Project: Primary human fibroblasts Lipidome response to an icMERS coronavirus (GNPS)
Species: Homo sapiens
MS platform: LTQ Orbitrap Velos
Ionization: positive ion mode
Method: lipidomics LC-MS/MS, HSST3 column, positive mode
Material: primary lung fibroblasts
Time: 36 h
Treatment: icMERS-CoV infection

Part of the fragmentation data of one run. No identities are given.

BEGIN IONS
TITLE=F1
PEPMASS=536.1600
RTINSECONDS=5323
149.0445 38
167.0550 13
221.0836 8
223.0630 9
239.0941 6
281.0505 56
299.0610 100
341.0169 8
344.9755 12
359.0278 16
415.0354 56
417.8558 11
476.8689 23
503.1059 9
END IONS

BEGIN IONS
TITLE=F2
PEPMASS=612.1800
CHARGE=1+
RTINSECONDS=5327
149.0444 22
221.0838 30
239.0943 18
281.0501 12
285.0090 23
286.0090 11
287.0063 19
299.0609 17
301.0580 17
355.0690 63
356.0697 35
357.0666 100
402.9817 13
417.0335 13
END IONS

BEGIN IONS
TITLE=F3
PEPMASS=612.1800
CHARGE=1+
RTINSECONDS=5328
221.0923 4
223.1443 3
269.0647 3
281.1165 3
283.1823 5
355.0963 60
356.1116 39
357.0983 100
371.1587 4
373.0571 5
579.1773 8
593.6898 3
594.6158 6
595.4460 14
END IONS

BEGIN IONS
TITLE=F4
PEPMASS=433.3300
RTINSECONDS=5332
98.9840 100
149.0229 3
208.9524 22
210.9493 30
212.9460 3
320.9186 6
322.9152 4
END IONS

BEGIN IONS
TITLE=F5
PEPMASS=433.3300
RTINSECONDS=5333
85.1173 8
127.1429 19
141.0889 28
149.0209 9
210.8903 12
275.1263 51
289.1413 44
293.1982 13
307.2051 15
319.0712 8
320.9183 100
322.9373 71
415.3273 41
416.2920 24
END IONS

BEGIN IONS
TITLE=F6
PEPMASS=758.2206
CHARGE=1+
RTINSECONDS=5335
149.0443 62
167.0548 17
184.0727 32
221.0834 38
225.0421 32
239.0941 24
281.0502 55
299.0608 100
341.0170 35
344.9752 17
355.0687 43
359.0275 75
415.0352 50
429.0885 17
END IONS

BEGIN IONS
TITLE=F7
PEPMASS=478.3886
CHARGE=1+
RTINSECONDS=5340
106.8928 3
109.1013 3
147.1283 3
167.9955 3
226.2112 3
263.9001 6
304.9045 16
322.9139 39
353.3826 3
360.8378 33
418.8588 5
419.8516 100
437.8575 4
478.3936 5
END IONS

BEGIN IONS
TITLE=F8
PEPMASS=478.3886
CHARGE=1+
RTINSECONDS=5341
375.3026 6
393.1288 6
404.4804 6
405.4250 6
418.4503 40
419.3994 17
420.3683 12
425.3853 6
434.2496 8
436.2640 8
443.4358 10
459.7974 11
460.4270 100
461.3503 69
END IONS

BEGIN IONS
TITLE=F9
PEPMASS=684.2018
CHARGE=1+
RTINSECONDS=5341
149.0444 44
167.0548 14
221.0836 40
225.0420 36
239.0941 24
281.0501 11
285.0089 38
299.0609 21
341.0166 51
355.0688 29
359.0274 100
400.9830 11
418.9941 9
552.6056 12
END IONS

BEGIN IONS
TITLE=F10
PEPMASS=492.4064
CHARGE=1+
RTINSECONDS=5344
343.2661 14
361.3202 8
407.3517 13
432.4201 19
433.4481 21
434.3296 23
435.3864 8
447.4691 73
448.3687 9
456.5228 13
457.5359 11
474.4996 100
475.4689 39
483.8383 18
END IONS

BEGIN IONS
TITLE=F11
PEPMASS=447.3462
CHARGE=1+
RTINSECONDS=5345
85.0891 10
99.0540 11
141.0807 69
148.9624 6
289.0931 100
307.1682 29
429.4402 2
431.0979 8
END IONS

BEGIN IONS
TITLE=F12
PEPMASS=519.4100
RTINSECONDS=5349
253.2437 8
255.2449 9
313.2711 9
387.2894 8
434.2831 9
445.3458 16
459.4065 29
461.4052 27
477.3001 22
483.5601 13
487.4514 7
501.5541 100
502.5130 22
503.3335 25
END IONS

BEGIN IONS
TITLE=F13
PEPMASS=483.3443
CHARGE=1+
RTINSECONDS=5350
227.2243 21
295.2745 11
329.2417 10
343.1253 14
351.2586 12
423.3749 38
424.3969 15
425.3417 16
441.4945 11
448.3368 10
464.8725 19
465.5225 93
466.4060 100
475.1100 15
END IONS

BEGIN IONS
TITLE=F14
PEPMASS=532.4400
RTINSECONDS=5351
291.2986 6
345.3156 13
346.3218 15
445.4544 7
447.3184 10
472.0437 7
472.8369 11
473.5766 8
474.4962 16
488.3694 6
497.4166 17
498.4880 6
514.4769 95
515.4304 100
END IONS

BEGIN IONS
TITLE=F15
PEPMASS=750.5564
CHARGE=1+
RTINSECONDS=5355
386.9516 25
563.6158 20
646.6547 20
662.4854 41
665.5154 24
690.0486 20
690.8450 27
691.6132 26
692.4951 28
714.7965 37
715.6699 58
732.7765 100
733.7312 63
741.3392 25
END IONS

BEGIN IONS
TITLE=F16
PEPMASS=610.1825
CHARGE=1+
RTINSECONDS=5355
149.0443 16
167.0549 5
221.0834 26
225.0417 2
239.0940 16
266.9979 4
281.0503 12
285.0087 30
299.0609 23
344.9750 5
355.0687 100
400.9835 10
415.0350 9
418.9937 8
END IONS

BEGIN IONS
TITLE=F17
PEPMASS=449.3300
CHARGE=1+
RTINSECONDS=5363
141.1443 57
289.3438 26
290.2998 89
291.2726 77
307.3667 10
308.3286 11
309.2939 17
389.4138 24
391.3585 19
405.4316 11
413.4352 12
431.5160 100
432.4461 31
433.2065 18
END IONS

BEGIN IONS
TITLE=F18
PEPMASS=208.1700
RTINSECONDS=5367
166.1585 1
208.1689 100
END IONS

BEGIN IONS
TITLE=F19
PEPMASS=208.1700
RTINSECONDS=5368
113.1022 14
118.1418 13
138.1537 37
166.1480 79
166.8705 33
173.1841 40
180.1891 11
190.1685 100
END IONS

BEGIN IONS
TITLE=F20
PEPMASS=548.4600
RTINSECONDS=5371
120.9951 57
145.8106 49
183.1150 46
280.1504 52
318.0398 55
351.8914 47
394.1947 53
413.7372 52
548.4537 100
END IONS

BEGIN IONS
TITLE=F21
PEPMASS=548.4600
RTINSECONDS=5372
305.1317 10
306.2250 8
362.3241 8
417.3726 8
463.3878 10
471.4490 7
475.4388 79
488.5968 11
489.4910 13
490.4947 15
513.4868 12
525.7376 10
530.5446 100
531.5078 88
END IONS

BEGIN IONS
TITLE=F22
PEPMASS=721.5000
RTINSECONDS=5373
595.4193 13
636.4392 15
645.5930 11
661.0321 23
661.7034 33
662.6672 14
663.6407 28
674.6401 11
685.5767 18
702.6926 37
703.6587 100
704.7124 28
705.3438 12
712.1803 13
END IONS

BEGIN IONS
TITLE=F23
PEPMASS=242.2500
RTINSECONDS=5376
115.0314 5
130.0749 2
134.9762 3
139.0957 3
141.0960 5
153.1937 8
156.0827 3
157.1668 3
169.1877 8
182.0053 100
183.0548 29
200.1583 58
212.1069 4
224.2486 93
END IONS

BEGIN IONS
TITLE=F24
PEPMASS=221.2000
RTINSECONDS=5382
96.0951 7
104.0956 14
109.1155 8
113.9458 6
118.0914 21
120.9402 6
161.0635 29
163.1539 8
165.1827 6
175.1754 19
179.1676 25
192.2238 6
193.1860 14
203.1967 100
END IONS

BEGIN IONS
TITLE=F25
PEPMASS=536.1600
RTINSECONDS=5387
149.0444 41
167.0550 13
221.0837 9
223.0628 9
239.0941 5
281.0504 58
299.0609 100
341.0166 8
344.9751 12
359.0274 16
415.0354 55
417.8557 9
476.8687 21
503.1057 9
END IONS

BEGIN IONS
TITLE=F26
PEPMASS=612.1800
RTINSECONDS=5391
149.0442 15
221.0833 20
223.0795 9
239.0938 13
281.0504 9
285.0088 12
287.0056 8
299.0606 14
300.0603 8
301.0582 12
355.0684 60
356.0688 37
357.0661 100
417.0324 12
END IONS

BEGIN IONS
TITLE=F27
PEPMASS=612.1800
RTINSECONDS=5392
221.2418 4
281.0593 4
283.3068 4
355.1073 56
356.1660 42
357.1220 100
357.7632 8
373.2039 6
417.1671 3
552.6190 3
579.3387 7
593.6028 4
594.5863 6
595.4263 12
END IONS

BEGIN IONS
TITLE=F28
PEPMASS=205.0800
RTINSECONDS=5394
91.9848 49
110.0210 45
119.0847 50
123.0934 44
135.1174 75
149.1311 86
149.8973 45
159.1141 42
183.1936 39
187.1119 100
END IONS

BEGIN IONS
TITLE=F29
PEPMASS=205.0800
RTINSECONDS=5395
97.0812 5
116.9459 5
135.0649 24
145.1058 6
149.0647 100
161.0107 4
163.1801 17
164.1939 24
177.0664 10
187.1262 58
188.0858 24
197.8224 12
END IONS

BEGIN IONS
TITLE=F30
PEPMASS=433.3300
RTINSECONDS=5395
98.9839 100
149.0235 3
208.9523 25
210.9492 32
212.9463 4
320.9176 5
322.9153 3
END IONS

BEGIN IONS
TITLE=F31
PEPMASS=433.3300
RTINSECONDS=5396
85.0495 15
127.0067 30
141.1016 29
148.9532 13
210.9500 17
275.1383 62
289.1006 63
293.1866 17
318.9832 15
320.9119 100
321.9334 13
322.9183 72
415.4112 41
416.3611 34
END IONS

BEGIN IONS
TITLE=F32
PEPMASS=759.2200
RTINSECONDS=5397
149.0443 67
184.0727 100
221.0835 44
239.0943 32
281.0503 67
299.0607 100
300.0604 66
355.0685 48
356.0696 32
359.0271 64
360.0272 47
415.0344 50
416.0351 66
430.0877 35
END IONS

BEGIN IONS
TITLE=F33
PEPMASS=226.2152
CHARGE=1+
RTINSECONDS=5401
100.1225 27
124.1524 2
140.1344 3
141.1547 22
150.1894 18
166.0789 100
167.1679 84
167.8169 16
184.0685 7
208.2009 26
209.2130 15
END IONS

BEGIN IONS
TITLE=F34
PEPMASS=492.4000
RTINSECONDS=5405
306.2908 8
343.1946 25
379.2927 8
419.2342 7
432.1591 31
433.3541 10
434.1989 14
447.3539 82
456.3359 10
457.4354 8
464.5193 14
474.4068 100
475.3226 51
484.0762 16
END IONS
